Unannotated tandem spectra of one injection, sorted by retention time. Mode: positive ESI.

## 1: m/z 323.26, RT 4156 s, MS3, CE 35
ion at 92.9794, 43
ion at 108.8079, 54
ion at 123.0042, 42
ion at 134.9937, 182
ion at 136.9026, 108
ion at 143.0792, 53
ion at 155.2376, 47
ion at 179.2346, 56
ion at 183.0263, 251
ion at 193.1033, 154
ion at 195.0155, 76
ion at 196.9453, 170
ion at 201.3835, 50
ion at 203.2256, 74
ion at 215.0497, 229
ion at 220.9549, 48
ion at 227.1828, 55
ion at 233.4941, 59
ion at 245.1227, 154
ion at 247.4720, 199
ion at 255.3761, 125
ion at 259.3838, 71
ion at 261.3312, 95
ion at 269.5412, 71
ion at 289.1960, 46
ion at 295.2209, 328
ion at 295.9679, 86
ion at 305.2332, 999

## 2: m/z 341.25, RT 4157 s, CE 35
ion at 116.9826, 13
ion at 135.1687, 11
ion at 147.1483, 10
ion at 151.0052, 10
ion at 158.9970, 10
ion at 168.9559, 12
ion at 173.1079, 32
ion at 175.0846, 17
ion at 217.2332, 26
ion at 232.8639, 11
ion at 247.3138, 56
ion at 267.2765, 18
ion at 281.2995, 14
ion at 285.3378, 10
ion at 291.2496, 10
ion at 294.9398, 22
ion at 297.1806, 19
ion at 299.2606, 22
ion at 300.0256, 21
ion at 323.3181, 999
ion at 324.3729, 14
ion at 341.2480, 15

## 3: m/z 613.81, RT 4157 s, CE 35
ion at 270.7091, 205
ion at 343.2541, 999
ion at 362.2695, 719
ion at 455.1914, 485
ion at 567.1459, 501
ion at 578.0677, 188
ion at 595.5372, 804
ion at 596.1437, 192

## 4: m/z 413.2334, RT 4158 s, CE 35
ion at 133.0499, 34
ion at 215.9059, 39
ion at 227.0550, 35
ion at 241.1448, 98
ion at 255.1847, 48
ion at 263.1881, 29
ion at 269.1228, 71
ion at 283.2283, 43
ion at 285.1214, 71
ion at 286.1624, 51
ion at 291.1852, 58
ion at 296.1053, 74
ion at 297.1178, 55
ion at 299.3155, 32
ion at 301.1825, 46
ion at 311.1510, 93
ion at 311.7758, 40
ion at 313.2452, 43
ion at 325.0717, 103
ion at 327.3100, 38
ion at 339.2197, 79
ion at 341.3470, 38
ion at 353.3700, 31
ion at 369.3438, 46
ion at 377.2674, 35
ion at 394.7279, 113
ion at 395.4060, 999
ion at 396.3552, 36

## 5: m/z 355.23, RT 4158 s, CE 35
ion at 145.0542, 12
ion at 155.0830, 10
ion at 156.9978, 10
ion at 170.9341, 20
ion at 173.0727, 13
ion at 185.0302, 11
ion at 187.0867, 19
ion at 200.9645, 22
ion at 208.9972, 15
ion at 219.1711, 14
ion at 225.1906, 10
ion at 233.2219, 15
ion at 243.0775, 26
ion at 261.1414, 15
ion at 267.1110, 18
ion at 281.0723, 22
ion at 291.1887, 12
ion at 294.8091, 14
ion at 312.1450, 14
ion at 313.3307, 29
ion at 313.9453, 146
ion at 319.2262, 17
ion at 327.3539, 12
ion at 337.2705, 999
ion at 338.2115, 14
ion at 345.3313, 24

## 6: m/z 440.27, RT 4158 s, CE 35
ion at 144.8312, 130
ion at 161.1914, 251
ion at 165.1438, 138
ion at 168.0339, 72
ion at 173.0621, 160
ion at 175.1541, 49
ion at 219.0422, 573
ion at 247.0424, 79
ion at 259.1891, 338
ion at 269.1857, 337
ion at 283.2175, 172
ion at 323.2441, 54
ion at 333.0797, 303
ion at 335.2197, 100
ion at 346.4012, 65
ion at 377.2729, 48
ion at 384.9171, 104
ion at 386.2932, 65
ion at 386.8964, 129
ion at 390.4415, 82
ion at 393.7107, 392
ion at 404.4529, 444
ion at 408.1705, 134
ion at 412.4936, 121
ion at 421.9181, 306
ion at 422.6687, 999
ion at 423.3880, 580

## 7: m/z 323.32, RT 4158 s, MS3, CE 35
ion at 77.2291, 63
ion at 129.2625, 57
ion at 131.1119, 62
ion at 142.9745, 124
ion at 148.9734, 99
ion at 159.2444, 41
ion at 160.8897, 57
ion at 167.0808, 127
ion at 169.1274, 470
ion at 183.0979, 110
ion at 189.3223, 61
ion at 191.1734, 54
ion at 196.9826, 99
ion at 209.1548, 196
ion at 211.0174, 101
ion at 215.1368, 63
ion at 245.3721, 273
ion at 249.4189, 122
ion at 263.1434, 85
ion at 279.6253, 133
ion at 285.4829, 268
ion at 287.3182, 109
ion at 305.2487, 999
ion at 307.5796, 234

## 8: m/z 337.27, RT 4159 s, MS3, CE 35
ion at 159.0397, 65
ion at 180.7657, 243
ion at 182.9263, 41
ion at 201.1702, 195
ion at 210.9938, 181
ion at 225.0008, 123
ion at 239.4970, 36
ion at 243.5059, 81
ion at 281.3951, 170
ion at 301.1823, 60
ion at 319.3124, 999

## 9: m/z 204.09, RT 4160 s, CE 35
ion at 113.8963, 493
ion at 125.9638, 504
ion at 137.8670, 140
ion at 143.9248, 999
ion at 145.0348, 110
ion at 150.0204, 52
ion at 155.9142, 139
ion at 163.2062, 19
ion at 168.0474, 862
ion at 186.1409, 533
ion at 187.1215, 21

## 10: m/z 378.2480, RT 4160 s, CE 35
ion at 112.9543, 86
ion at 119.1267, 33
ion at 122.9902, 25
ion at 138.9276, 57
ion at 147.1469, 63
ion at 151.1218, 239
ion at 155.1690, 212
ion at 158.8067, 97
ion at 166.8304, 108
ion at 172.9953, 123
ion at 183.1028, 104
ion at 213.1166, 52
ion at 238.8309, 35
ion at 255.0230, 94
ion at 256.1252, 142
ion at 260.1747, 118
ion at 265.1912, 126
ion at 286.8716, 47
ion at 288.8311, 125
ion at 299.1838, 81
ion at 307.1848, 40
ion at 311.2095, 59
ion at 319.3521, 47
ion at 332.0910, 36
ion at 342.2609, 122
ion at 343.0610, 217
ion at 360.3227, 799
ion at 361.1559, 999

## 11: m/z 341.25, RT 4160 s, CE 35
ion at 133.0247, 10
ion at 135.0754, 31
ion at 161.0874, 43
ion at 170.8701, 17
ion at 216.9688, 16
ion at 238.9623, 14
ion at 245.1642, 18
ion at 291.2953, 22
ion at 297.2758, 10
ion at 305.3466, 46
ion at 309.3635, 25
ion at 323.3203, 999
ion at 324.1910, 26

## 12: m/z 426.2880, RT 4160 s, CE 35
ion at 133.0432, 949
ion at 159.1697, 240
ion at 229.1940, 461
ion at 295.3651, 459
ion at 320.8656, 197
ion at 335.8961, 214
ion at 337.2515, 132
ion at 339.3040, 922
ion at 363.0661, 642
ion at 367.2743, 163
ion at 381.1546, 358
ion at 388.2064, 417
ion at 390.9764, 999
ion at 408.3947, 615

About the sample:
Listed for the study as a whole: food metagenome, blank sample
MS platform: LTQ-FT (Thermo Fisher Scientific)
This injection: food: Lactic acid bacteria beverages; organism: food metagenome
Dataset: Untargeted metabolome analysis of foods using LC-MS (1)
